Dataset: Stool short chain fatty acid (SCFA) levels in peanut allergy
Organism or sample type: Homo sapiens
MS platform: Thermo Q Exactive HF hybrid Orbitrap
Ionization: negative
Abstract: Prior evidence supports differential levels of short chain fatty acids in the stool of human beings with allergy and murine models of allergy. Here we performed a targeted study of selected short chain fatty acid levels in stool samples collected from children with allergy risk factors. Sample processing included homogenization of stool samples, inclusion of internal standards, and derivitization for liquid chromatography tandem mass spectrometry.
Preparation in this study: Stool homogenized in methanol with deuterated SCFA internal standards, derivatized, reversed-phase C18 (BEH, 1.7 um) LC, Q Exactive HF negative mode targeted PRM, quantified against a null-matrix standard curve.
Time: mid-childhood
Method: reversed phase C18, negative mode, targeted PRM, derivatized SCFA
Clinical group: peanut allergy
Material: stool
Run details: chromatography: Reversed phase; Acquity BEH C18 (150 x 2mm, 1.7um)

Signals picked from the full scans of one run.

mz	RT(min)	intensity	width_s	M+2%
245.9891	6.94	9.2e3	2	-
332.9227	6.94	8.9e3	4	-
237.9078	6.94	8.1e3	4	-
314.9928	6.94	7.6e3	3	-
164.8970	6.94	7.2e3	25	-
276.0606	6.94	2.1e4	4	-
308.9593	6.94	1.9e4	3	-
305.9719	6.94	1.7e4	3	-
223.9022	6.94	1.5e4	65	-
218.3211	6.94	1.2e4	1	-
223.7293	6.94	1.0e4	1	-
308.9168	6.94	9.5e3	65	-
272.0725	6.95	2.2e4	3	-
332.9384	6.95	1.1e4	4	-
174.9143	6.95	9.9e3	41	-
175.9683	6.95	9.5e3	65	-
185.0064	6.95	8.2e3	2	-
168.9805	6.95	7.4e3	11	-
326.9892	6.95	5.4e3	2	-
155.9308	6.95	8.2e3	65	-
376.9044	6.95	7.4e3	3	-
160.9149	6.95	7.2e3	13	-
207.0086	6.95	6.9e3	23	-
399.9208	6.95	6.8e3	49	-
231.1240	6.95	6.7e3	6	-
287.9132	6.95	6.4e3	9	-
341.0049	6.95	6.2e3	14	-
201.0180	6.95	6.2e3	5	-
411.8557	6.95	6.0e3	1	-
159.8933	6.96	1.8e4	66	-
226.9007	6.96	9.4e3	26	-
291.8843	6.96	9.1e3	7	-
152.9777	6.96	7.8e3	63	-
172.9292	6.96	7.0e3	4	-
241.8923	6.96	2.6e4	67	-
178.9933	6.96	1.6e4	84	-
166.9262	6.96	1.1e4	11	-
184.9182	6.96	8.9e3	13	-
174.9964	6.96	8.9e3	13	-
352.8729	6.96	8.8e3	61	-
185.0816	6.96	8.3e3	33	-
162.9982	6.96	8.2e3	7	-
168.9054	6.96	7.2e3	2	-
160.9822	6.96	6.5e3	35	-
190.9922	6.96	6.2e3	4	-
370.8873	6.96	6.0e3	27	-
165.0552	6.96	5.4e3	12	-
287.9063	6.97	1.3e4	64	-
236.8782	6.97	5.9e3	5	-
240.9111	6.97	7.4e3	39	-
196.8947	6.97	7.1e3	33	-
164.0460	6.97	7.0e3	64	-
237.8977	6.97	6.2e3	2	-
246.9367	6.98	5.3e3	7	-
226.9277	6.98	8.8e3	65	-
326.9044	6.98	6.8e3	45	-
229.9374	6.98	6.0e3	6	-
256.8467	6.98	5.5e3	4	-
158.0816	6.99	6.0e3	19	-
265.8904	6.99	1.5e4	66	-
211.8308	6.99	6.8e3	28	-
159.8862	6.99	5.3e3	3	-
361.8731	7.00	1.4e4	66	-
160.8414	7.01	1.4e4	67	-
221.0243	7.01	6.2e3	6	-
187.8940	7.01	5.4e3	3	-
307.8567	7.01	5.3e3	14	-
369.9065	7.01	5.6e3	4	-
351.1319	7.02	5.3e3	1	-
203.8443	7.02	1.1e4	60	-
175.0183	7.02	8.1e3	54	-
311.8341	7.03	8.8e3	65	-
289.9374	7.03	6.4e3	16	-
256.8901	7.03	5.6e3	1	-
274.0208	7.03	5.3e3	5	-
169.0495	7.03	5.3e3	1	-
187.8733	7.03	1.4e4	59	-
335.1005	7.03	1.0e4	3	-
179.8415	7.04	5.4e3	5	-
314.8514	7.04	6.8e3	46	-
442.1491	7.05	1.8e4	3	-
332.9227	7.05	5.2e3	13	-
233.0045	7.06	7.6e3	5	-
153.0162	7.06	6.3e3	34	-
167.0708	7.06	5.2e3	10	-
321.9044	7.06	7.5e3	18	-
296.0894	7.07	6.4e3	2	-
257.9195	7.07	6.2e3	12	-
321.9123	7.07	5.9e3	13	-
213.8731	7.07	7.0e3	45	-
252.9944	7.07	6.3e3	10	-
269.1037	7.07	5.9e3	3	-
345.8649	7.07	5.8e3	8	-
159.1021	7.08	5.8e3	6	-
277.0161	7.08	1.5e4	2	-
339.0090	7.08	6.5e3	2	-
254.8926	7.08	5.8e3	9	-
170.8704	7.08	5.3e3	4	-
248.0316	7.08	8.2e3	2	-
224.0280	7.08	6.1e3	2	-
288.0446	7.09	1.5e4	3	-
242.0387	7.09	9.1e3	2	-
176.9226	7.09	6.4e3	3	-
243.0359	7.09	5.7e3	2	-
172.8298	7.09	1.1e4	21	-
168.9234	7.09	5.6e3	5	-
166.9261	7.11	8.3e3	2	-
345.0387	7.11	6.1e3	25	-
212.9108	7.11	5.5e3	11	-
256.8468	7.11	5.9e3	15	-
359.8720	7.12	5.4e3	6	-
251.8226	7.12	6.2e3	49	-
170.8328	7.13	1.8e4	65	-
243.0098	7.13	7.0e3	36	-
267.8875	7.13	5.5e3	8	-
166.9429	7.13	5.6e3	1	-
326.9893	7.13	5.6e3	6	-
177.8651	7.13	5.6e3	9	-
396.1802	7.14	7.7e3	7	-
317.1512	7.14	7.1e3	2	-
436.8782	7.14	5.5e3	14	-
263.0354	7.14	5.2e3	3	-
235.9903	7.14	1.6e4	15	-
373.0115	7.14	6.0e3	15	-
155.0119	7.15	5.3e3	8	-
364.8786	7.15	5.3e3	12	-
273.9189	7.16	1.6e4	66	-
346.1244	7.16	1.2e4	4	-
362.1480	7.16	1.1e4	4	-
273.9240	7.16	5.6e3	1	-
223.0000	7.16	5.3e3	6	-
339.0092	7.16	6.3e3	7	-
225.0620	7.16	6.0e3	13	-
339.2007	7.17	5.6e3	7	-
235.9922	7.17	1.2e4	2	-
174.9972	7.17	9.3e3	12	-
172.9292	7.17	6.7e3	21	-
185.0064	7.17	6.7e3	56	-
236.8781	7.18	5.5e3	12	-
168.8358	7.18	1.3e4	64	-
404.0858	7.18	8.0e3	3	-
342.0870	7.18	6.3e3	2	-
180.0411	7.18	2.7e4	3	-
387.0956	7.18	2.5e4	3	-
409.0776	7.18	2.0e4	3	-
455.0833	7.19	5.3e3	2	-
363.8702	7.20	5.4e3	12	-
365.1725	7.20	5.8e3	3	-
317.0898	7.22	1.2e4	3	-
211.9925	7.22	6.0e3	10	-
202.9972	7.22	5.3e3	3	-
378.2156	7.23	6.7e3	1	-
305.9185	7.23	6.7e3	23	-
298.8880	7.23	5.9e3	10	-
229.9375	7.23	5.8e3	16	-
355.8627	7.23	5.5e3	12	-
177.8444	7.23	5.4e3	9	-
166.9263	7.24	1.1e4	11	-
218.9887	7.24	1.5e4	57	-
209.1856	7.24	1.1e4	3	-
159.0657	7.24	6.4e3	20	-
235.9896	7.25	1.5e4	6	-
221.8426	7.25	5.9e3	29	-
168.9234	7.25	5.6e3	13	-
224.9957	7.25	5.6e3	1	-
237.9250	7.26	1.0e4	66	-
190.9933	7.26	6.0e3	3	-
168.9805	7.26	5.6e3	9	-
293.1262	7.26	7.5e3	2	-
242.8750	7.26	5.9e3	21	-
246.9367	7.26	5.6e3	11	-
307.8567	7.27	6.0e3	5	-
263.0154	7.27	5.5e3	9	-
214.1449	7.27	8.5e3	10	-
226.8979	7.27	5.5e3	15	-
182.0647	7.28	2.1e4	3	-
262.8517	7.28	8.4e3	64	-
161.9130	7.28	8.1e3	64	-
309.8707	7.28	8.1e3	46	-
314.8747	7.28	6.1e3	24	-
233.0046	7.28	7.1e3	11	-
384.0152	7.29	5.4e3	4	-
153.8679	7.29	8.0e3	64	-
309.8802	7.29	7.2e3	64	-
326.9894	7.29	5.7e3	8	-
334.0665	7.30	1.6e4	4	-
366.9649	7.30	6.1e3	3	-
420.8422	7.30	1.6e4	67	-
174.9983	7.30	9.6e3	8	-
488.8298	7.30	6.4e3	41	-
321.9123	7.30	6.1e3	16	-
411.0019	7.30	5.5e3	2	-
160.9149	7.30	5.4e3	8	-
179.0458	7.31	2.2e4	3	-
267.0764	7.31	1.5e4	4	-
236.7591	7.31	7.3e3	14	-
199.0974	7.31	7.0e3	54	-
235.0494	7.31	6.2e3	2	-
301.0321	7.31	5.9e3	3	-
180.8128	7.31	5.3e3	3	-
